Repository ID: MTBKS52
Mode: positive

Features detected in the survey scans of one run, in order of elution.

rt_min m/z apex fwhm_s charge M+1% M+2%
4.12 548.032 4.7e1 4 - - -
4.12 265.019 6.1e0 3 - - -
4.14 100.509 9.1e0 3 - - -
4.15 110.018 8.1e0 3 - - -
4.16 128.952 3.0e1 7 - - -
4.16 664.077 3.0e1 3 - - -
4.16 155.001 2.8e1 3 - - -
4.16 548.161 2.3e1 3 - - -
4.16 330.553 1.6e1 3 - - -
4.16 310.040 1.5e1 4 - - -
4.16 159.975 1.2e1 10 - - -
4.16 142.965 8.1e0 4 - - -
4.17 639.197 7.1e0 4 - - -
4.20 186.961 2.7e1 11 - - -
4.22 112.016 1.1e1 12 - - -
4.24 461.116 3.4e1 4 - - -
4.24 113.965 4.3e1 4 - - -
4.24 237.190 2.7e1 3 - - -
4.24 155.001 2.7e1 4 - - -
4.24 182.984 1.3e1 3 - - -
4.25 130.968 3.1e1 10 - - -
4.26 1110.202 1.5e1 3 - - -
4.26 112.961 7.5e0 9 - - -
4.28 1213.304 2.8e1 3 - - -
4.29 598.906 4.5e1 4 - - -
4.29 619.135 3.0e1 3 - - -
4.29 695.078 6.1e0 4 - - -
4.30 391.297 5.1e0 4 - - -
4.32 158.007 1.9e1 3 - - -
4.32 149.958 8.1e0 2 - - -
4.33 128.956 3.5e1 15 - - -
4.35 111.020 2.7e1 14 - - -
4.35 112.018 1.2e1 6 - - -
4.36 737.135 9.1e0 4 - - -
4.37 597.167 2.6e1 4 - - -
4.37 578.148 1.4e1 5 - - -
4.37 139.965 8.1e0 3 - - -
4.37 612.165 6.1e0 9 - - -
4.38 472.026 4.5e1 3 - - -
4.38 408.029 2.4e1 5 - - -
